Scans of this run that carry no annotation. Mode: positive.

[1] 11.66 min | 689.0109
- Tall (>40%): 307.2722 309.2880
- Medium (10-40%): 308.2756 310.2938
- Short (<10%): 95.0868 109.1037 133.0911 135.1227 147.1219 263.2427 265.2632 319.2314 393.2224 437.2534

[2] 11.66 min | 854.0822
- Tall (>40%): 854.0828
- Medium (10-40%): 309.2881
- Short (<10%): 89.0623 247.2526 265.2621 310.2891 311.2959 437.2503 481.2708 481.3714 525.3002 657.4860 851.5782 852.5703

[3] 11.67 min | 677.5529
- Tall (>40%): 675.5380 677.5525
- Short (<10%): 293.2175 295.2328 321.2494 355.2959 383.3278 419.2905 421.3058 587.4839 588.4870 589.4977

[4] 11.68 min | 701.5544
- Tall (>40%): 701.5543
- Medium (10-40%): 293.2180
- Short (<10%): 294.2219 319.2348 321.2505 381.3131 409.3438 410.3489 419.2888 420.2926 613.4985 614.5035 615.5137 699.5391

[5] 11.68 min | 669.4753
- Tall (>40%): 669.4753
- Medium (10-40%): 383.3282
- Short (<10%): 307.2759 309.2885 310.2895 355.2952 381.3127 384.3312 425.3402 549.5054 565.4984 667.4646 667.8105 667.9594

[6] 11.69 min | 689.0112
- Tall (>40%): 307.2726 309.2900
- Medium (10-40%): 109.1031 265.2652 279.1959 308.2781 310.2961 429.8510 549.4575 599.4906 601.5099 686.4824 686.5542

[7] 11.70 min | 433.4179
- Tall (>40%): 85.0315 433.4179
- Short (<10%): 83.0882 95.0879 97.1049 107.0884 109.1046 113.0632 121.1056 135.1215 357.3596 375.3730 391.4129 431.4039

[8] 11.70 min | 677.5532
- Tall (>40%): 675.5389 677.5533
- Short (<10%): 293.2184 295.2345 321.2510 355.2944 381.3151 383.3282 409.3464 419.2904 421.3059 587.4862 589.4969 590.5034

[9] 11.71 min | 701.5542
- Tall (>40%): 701.5552
- Medium (10-40%): 293.2183 409.3454
- Short (<10%): 295.2324 319.2359 381.3122 410.3488 419.2920 421.3059 575.5239 613.5002 614.5061 615.5134 699.5385

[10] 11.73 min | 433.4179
- Tall (>40%): 85.0315 433.4175
- Medium (10-40%): 95.0876 113.0618
- Short (<10%): 83.0891 97.1047 107.0891 109.1047 123.1208 135.1210 137.1364 149.1391 161.1369 375.3706

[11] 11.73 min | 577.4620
- Tall (>40%): 577.4609
- Medium (10-40%): 327.2636 439.3918
- Short (<10%): 99.0849 155.1462 299.2320 321.2118 328.2650 349.2471 383.3273 405.3107 411.3624 440.3985 461.3746

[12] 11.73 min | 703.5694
- Tall (>40%): 701.5544 703.5683
- Medium (10-40%): 319.2349
- Short (<10%): 293.2162 383.3267 409.3445 421.3054 445.3082 613.4964 615.5144

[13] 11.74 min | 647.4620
- Tall (>40%): 647.4620
- Short (<10%): 264.2746 265.2827 266.2763 283.2959 307.2734 309.2901 310.2929 577.4625 578.4683 645.4385 645.9453

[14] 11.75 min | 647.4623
- Tall (>40%): 647.4629
- Medium (10-40%): 577.4606 578.4635
- Short (<10%): 264.2796 265.2809 266.2836 299.2307 307.2750 309.2932 327.2745 489.4156 579.4633 645.4699 645.9540

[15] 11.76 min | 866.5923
- Tall (>40%): 309.2884 866.5897
- Medium (10-40%): 310.2911
- Short (<10%): 265.2606 311.2971 862.5881 864.1105 864.6220

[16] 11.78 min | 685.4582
- Tall (>40%): 685.4587
- Short (<10%): 496.2851 552.3492 553.3538 609.4147 665.4854

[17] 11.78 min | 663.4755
- Tall (>40%): 495.2831 551.3467 607.4127
- Medium (10-40%): 439.2183 440.2240 496.2868 552.3503 608.4149 663.4766
- Short (<10%): 383.1532 497.2900 553.3552 609.4153 661.5574

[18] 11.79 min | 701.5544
- Tall (>40%): 701.5551
- Medium (10-40%): 319.2349 321.2522 383.3326 409.3462 613.5020
- Short (<10%): 273.1951 293.2236 381.3102 384.3384 407.3290 421.3062 575.5225 615.5095

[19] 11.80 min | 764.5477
- Tall (>40%): 101.0745 623.5236
- Medium (10-40%): 624.5253
- Short (<10%): 102.0778 239.2440 283.2738 309.2898 354.2945 625.5301

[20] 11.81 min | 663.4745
- Tall (>40%): 495.2828 551.3462 607.4097
- Medium (10-40%): 439.2175 440.2219 496.2859 552.3474 608.4142 663.4752
- Short (<10%): 383.1522 497.2892 553.3555 609.4236

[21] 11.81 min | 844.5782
- Tall (>40%): 309.2899 844.5788
- Medium (10-40%): 310.2914
- Short (<10%): 840.8967 841.0862 841.2151 841.5557 841.8856 842.1011 842.6045

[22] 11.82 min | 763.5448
- Tall (>40%): 101.0743 623.5238
- Medium (10-40%): 624.5284
- Short (<10%): 102.0787 145.1029 239.2469 283.2734 309.2869 310.2893 313.2843 623.4412 625.5380 760.5344 761.5571

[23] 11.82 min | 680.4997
- Tall (>40%): 383.3286 495.2813 551.3473 607.4117 663.4731 677.5542
- Medium (10-40%): 407.3264 409.3438 439.2157 496.2869 552.3518 608.4164 664.4783 678.5573

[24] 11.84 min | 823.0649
- Tall (>40%): 823.0640
- Medium (10-40%): 309.2881
- Short (<10%): 310.2919 311.2935 820.0801 820.5871 821.0856

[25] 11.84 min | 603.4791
- Tall (>40%): 603.4783
- Medium (10-40%): 299.2316 321.2160 493.4432
- Short (<10%): 155.1461 265.2623 300.2322 375.2609 409.3416 410.3454 431.3279 432.3329 494.4427 515.4197

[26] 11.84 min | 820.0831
- Tall (>40%): 309.2881
- Medium (10-40%): 310.2914 817.5699 820.0870
- Short (<10%): 817.0695 818.0740 818.5721

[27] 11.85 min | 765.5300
- Tall (>40%): 765.5272
- Medium (10-40%): 283.2726 309.2885 623.5219 624.5232
- Short (<10%): 101.0741 239.2459 284.2737 310.2904 313.2815 354.2883 625.5314 763.0544 763.5496

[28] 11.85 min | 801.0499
- Tall (>40%): 801.0502
- Medium (10-40%): 309.2884
- Short (<10%): 310.2915 311.2951 798.0747 798.5692 799.0739

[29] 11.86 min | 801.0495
- Tall (>40%): 801.0500
- Medium (10-40%): 309.2878
- Short (<10%): 310.2914 311.2942 798.0735 798.5697 799.0723

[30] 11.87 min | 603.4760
- Tall (>40%): 603.4771
- Medium (10-40%): 299.2298 493.4412
- Short (<10%): 155.1476 265.2603 300.2345 321.2135 327.2567 409.3429 410.3505 431.3279 494.4415 515.4197 516.4258

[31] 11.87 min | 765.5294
- Tall (>40%): 623.5219 765.5267
- Medium (10-40%): 283.2706 309.2873 624.5264
- Short (<10%): 239.2443 284.2776 310.2923 313.2842 354.2909 385.2860 625.5276 763.5514

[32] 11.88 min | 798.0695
- Tall (>40%): 309.2877
- Medium (10-40%): 310.2925
- Short (<10%): 795.5560 796.0581 798.0665

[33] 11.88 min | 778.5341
- Tall (>40%): 778.5340
- Medium (10-40%): 309.2878
- Short (<10%): 184.0791 310.2911 311.2960 776.0578 776.5578

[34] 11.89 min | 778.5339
- Tall (>40%): 778.5342
- Medium (10-40%): 309.2879
- Short (<10%): 184.0777 265.2586 310.2915 776.0540 776.5587

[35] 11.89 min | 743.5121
- Tall (>40%): 743.5118
- Medium (10-40%): 283.2714 309.2879
- Short (<10%): 284.2762 310.2905 599.5181 600.5258 601.5291 741.0345 741.5425

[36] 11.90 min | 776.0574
- Tall (>40%): 309.2881
- Medium (10-40%): 310.2910
- Short (<10%): 311.2935 773.5373 776.0579

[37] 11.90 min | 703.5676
- Tall (>40%): 701.5523 703.5670
- Short (<10%): 293.2161 319.2339 321.2495 383.3270 409.3416 421.3059 445.3074 447.3218 613.4993 615.5131 699.9882 700.4894

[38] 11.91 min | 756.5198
- Tall (>40%): 756.5203
- Medium (10-40%): 309.2879
- Short (<10%): 265.2604 310.2909 311.2970 753.5848 754.0433 754.5439

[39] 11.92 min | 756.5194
- Tall (>40%): 756.5190
- Medium (10-40%): 309.2879
- Short (<10%): 310.2909 311.2933 754.0380 754.5486

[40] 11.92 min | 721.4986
- Tall (>40%): 721.4980
- Medium (10-40%): 283.2718 309.2886
- Short (<10%): 284.2754 310.2908 407.3260 409.3438 601.5415 718.5897 719.5587

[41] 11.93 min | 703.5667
- Tall (>40%): 701.5514 703.5673
- Medium (10-40%): 699.9877
- Short (<10%): 293.2164 319.2345 321.2494 383.3285 409.3395 445.3045 447.3222 613.5002 615.5106 616.5148 700.4883

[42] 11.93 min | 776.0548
- Tall (>40%): 309.2871
- Medium (10-40%): 184.0779 310.2906
- Short (<10%): 773.5403 773.6100 774.0314 776.0464

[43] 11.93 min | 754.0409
- Tall (>40%): 309.2873
- Medium (10-40%): 310.2912
- Short (<10%): 311.2932 754.0456

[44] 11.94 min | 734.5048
- Tall (>40%): 734.5054
- Medium (10-40%): 309.2873
- Short (<10%): 310.2916 311.2952 730.5841 731.5885 732.5258

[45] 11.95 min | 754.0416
- Tall (>40%): 309.2874
- Medium (10-40%): 310.2911
- Short (<10%): 311.2967 754.0397

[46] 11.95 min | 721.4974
- Tall (>40%): 721.4971
- Medium (10-40%): 283.2712 309.2889 409.3415 719.5618
- Short (<10%): 263.2407 310.2895 337.2468 407.3257 410.3430 602.5453 650.5157 655.5070 718.5876

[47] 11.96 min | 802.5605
- Tall (>40%): 802.5616
- Medium (10-40%): 309.2875 800.5458 801.0482
- Short (<10%): 184.0784 310.2910 393.2256 799.6403 800.0867

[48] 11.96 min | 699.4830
- Tall (>40%): 699.4847
- Short (<10%): 283.2716 284.2747 291.2001 309.2886 310.2943 319.2319 383.3277 407.3217 409.3434 411.3627 575.5204 613.4960 615.5159

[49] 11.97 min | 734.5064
- Tall (>40%): 734.5062
- Medium (10-40%): 309.2878
- Short (<10%): 265.2589 310.2913 731.5927 732.5272

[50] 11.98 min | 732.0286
- Tall (>40%): 309.2876 729.5829
- Medium (10-40%): 310.2915
- Short (<10%): 265.2607 447.3203 728.5687 732.0237

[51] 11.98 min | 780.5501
- Tall (>40%): 780.5491
- Medium (10-40%): 309.2876 778.5336 779.0364
- Short (<10%): 184.0788 310.2901 353.3137 393.2221 778.0649

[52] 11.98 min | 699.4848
- Tall (>40%): 699.4848
- Medium (10-40%): 309.2882
- Short (<10%): 283.2710 291.2029 293.2163 310.2903 319.2305 383.3291 407.3285 409.3444 411.3641 412.3664 575.5180 613.4886

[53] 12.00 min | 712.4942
- Tall (>40%): 712.4948
- Medium (10-40%): 309.2879
- Short (<10%): 81.0722 149.1364 265.2570 310.2925 573.5114

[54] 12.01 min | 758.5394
- Tall (>40%): 758.5370
- Medium (10-40%): 309.2906 756.5241
- Short (<10%): 133.0885 256.2696 309.2344 310.2915 349.1985 756.0609 756.6215 757.0250

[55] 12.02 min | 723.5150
- Tall (>40%): 723.5154
- Medium (10-40%): 283.2689 309.2919
- Short (<10%): 721.4925 721.9971

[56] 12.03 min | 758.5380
- Tall (>40%): 758.5368
- Medium (10-40%): 309.2881 756.5235 757.0236
- Short (<10%): 310.2624 310.2927 311.2890 349.1917 437.2479 579.6059

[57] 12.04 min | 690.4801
- Tall (>40%): 690.4807
- Medium (10-40%): 309.2890
- Short (<10%): 310.2925 311.2961 687.5015

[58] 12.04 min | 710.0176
- Tall (>40%): 309.2885 310.2935
- Medium (10-40%): 265.2561

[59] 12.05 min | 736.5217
- Tall (>40%): 736.5217
- Medium (10-40%): 309.2879
- Short (<10%): 265.2589 310.2907 349.1941 393.2224 734.5066 735.0079

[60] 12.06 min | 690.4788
- Tall (>40%): 690.4782
- Medium (10-40%): 309.2876
- Short (<10%): 310.2905

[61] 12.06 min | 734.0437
- Tall (>40%): 309.2881
- Medium (10-40%): 310.2915
- Short (<10%): 265.2580 311.2935 730.5868 734.0421

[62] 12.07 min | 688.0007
- Tall (>40%): 309.2878
- Medium (10-40%): 310.2915
- Short (<10%): 265.2599

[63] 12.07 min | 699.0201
- Tall (>40%): 283.2714 309.2885
- Medium (10-40%): 284.2787 310.2934 319.2337 321.2495 383.3270 411.3553 453.3723 475.3498 547.4842 569.4769
- Short (<10%): 293.2182 445.3022

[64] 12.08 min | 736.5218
- Tall (>40%): 736.5222
- Medium (10-40%): 309.2873 734.5056
- Short (<10%): 310.2917 311.2915 393.2180 437.2463 599.5164 735.0077

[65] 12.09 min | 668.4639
- Tall (>40%): 668.4656
- Medium (10-40%): 309.2888
- Short (<10%): 95.0889 121.1045 265.2548 310.2894 549.5034 666.4869

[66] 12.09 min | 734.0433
- Tall (>40%): 309.2869
- Medium (10-40%): 310.2892 730.5919 731.5868
- Short (<10%): 109.1013 311.2934

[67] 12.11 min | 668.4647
- Tall (>40%): 668.4650
- Medium (10-40%): 309.2883
- Short (<10%): 265.2603 285.2513 310.2929 549.5133

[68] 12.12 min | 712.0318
- Tall (>40%): 309.2879
- Medium (10-40%): 310.2917
- Short (<10%): 265.2622 353.3155 437.2492

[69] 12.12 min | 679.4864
- Tall (>40%): 679.4855
- Medium (10-40%): 309.2890 676.5352
- Short (<10%): 184.0788 283.2723 310.2943 383.3256 411.3598 550.5035 615.5099 677.4191 677.4742 677.5540 677.9712

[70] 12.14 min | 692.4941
- Tall (>40%): 692.4940
- Medium (10-40%): 309.2877
- Short (<10%): 265.2596 310.2915 689.5463 690.4786 690.9764

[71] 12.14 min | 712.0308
- Tall (>40%): 309.2880
- Medium (10-40%): 310.2892 641.5261
- Short (<10%): 95.0881 311.2899 409.3414 573.5009 574.5112 642.5410 708.5382 712.0303

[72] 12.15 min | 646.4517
- Tall (>40%): 646.4506
- Medium (10-40%): 309.2876
- Short (<10%): 310.2950 643.5359

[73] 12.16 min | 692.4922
- Tall (>40%): 692.4916
- Medium (10-40%): 309.2865
- Short (<10%): 265.2607 310.2896 689.5432 690.4782 690.9803

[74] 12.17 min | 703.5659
- Tall (>40%): 703.5657
- Medium (10-40%): 321.2486
- Short (<10%): 293.2156 322.2502 383.3276 384.3291 411.3564 447.3197 448.3227 449.3309 587.4775 615.5130 616.5139 701.5493

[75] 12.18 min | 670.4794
- Tall (>40%): 670.4789
- Medium (10-40%): 309.2863
- Short (<10%): 265.2611 310.2900 667.4234 668.4628 668.9650

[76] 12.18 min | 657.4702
- Tall (>40%): 657.4710
- Medium (10-40%): 309.2864
- Short (<10%): 283.2742 310.2899 591.4681 655.4592 655.5112 655.9592

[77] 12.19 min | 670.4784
- Tall (>40%): 670.4787
- Medium (10-40%): 309.2867
- Short (<10%): 265.2613 310.2890 668.4625 668.9663

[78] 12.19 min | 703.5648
- Tall (>40%): 703.5654
- Medium (10-40%): 321.2477 701.5498
- Short (<10%): 293.2162 322.2518 383.3251 409.3400 411.3556 447.3174 448.3228 449.3351 587.4793 615.5101 616.5137

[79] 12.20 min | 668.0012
- Tall (>40%): 309.2859
- Medium (10-40%): 310.2904
- Short (<10%): 135.1203 265.2583 311.2914 393.2235

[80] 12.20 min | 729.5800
- Tall (>40%): 729.5804
- Short (<10%): 293.2155 319.2292 321.2484 322.2516 409.3404 410.3490 437.3733 447.3189 448.3246 613.4995 641.5239 642.5319 727.5674

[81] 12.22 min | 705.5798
- Tall (>40%): 703.5648 705.5800
- Short (<10%): 293.2156 321.2483 323.2638 383.3238 411.3579 419.2884 447.3201 449.3329 589.4946 615.5104 702.5528

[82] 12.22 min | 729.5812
- Tall (>40%): 729.5806
- Short (<10%): 293.2144 319.2333 321.2492 409.3422 410.3405 437.3712 447.3195 448.3222 449.3349 613.4866 641.5285 642.5285 727.5646

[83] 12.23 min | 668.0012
- Tall (>40%): 309.2875
- Medium (10-40%): 310.2884
- Short (<10%): 121.1042 265.2617 311.2985 349.1931

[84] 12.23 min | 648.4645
- Tall (>40%): 648.4647
- Short (<10%): 309.2851 310.2874 577.4931 646.4474 646.9514

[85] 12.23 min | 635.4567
- Tall (>40%): 635.4542
- Medium (10-40%): 309.2854 310.2886 633.4352

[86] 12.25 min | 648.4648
- Tall (>40%): 648.4642
- Short (<10%): 309.2863 310.2891 577.4950 646.4474 646.9468

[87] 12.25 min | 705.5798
- Tall (>40%): 703.5646 705.5790
- Short (<10%): 293.2157 321.2472 383.3251 411.3554 419.2888 447.3224 449.3329 615.5099

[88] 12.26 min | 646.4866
- Tall (>40%): 309.2864
- Medium (10-40%): 264.2753 310.2900 577.4957 643.5010
- Short (<10%): 135.1196 247.2459 252.2763 265.2686 282.2891 437.2458 578.4970 626.6039 644.5104

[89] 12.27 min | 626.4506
- Tall (>40%): 626.4510
- Medium (10-40%): 623.0450
- Short (<10%): 264.2775 309.2831 464.5320 541.0277 623.3867 624.0500 624.4171 624.9370

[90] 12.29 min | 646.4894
- Tall (>40%): 264.2749 309.2879
- Medium (10-40%): 265.2763 282.2848 310.2899 643.5086 644.5121
- Short (<10%): 95.0889 109.1043 135.1215 252.2734 577.5035 608.5905 626.6066

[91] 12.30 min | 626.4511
- Tall (>40%): 626.4500
- Short (<10%): 264.2739 309.2878 310.2896 541.0199 623.0464 623.3828 624.0519 624.3986 624.9391

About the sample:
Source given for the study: food metagenome
MS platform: maXis
Run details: food category: food_source_complex; extract: ethanol-water (19:1); setting: solid material, frozen; material: Custard; method: C18 reverse phase UHPLC, ESI positive, Bruker maXis impact HD
Project: GFOP - Food - Beverage - Data set 1
Keywords: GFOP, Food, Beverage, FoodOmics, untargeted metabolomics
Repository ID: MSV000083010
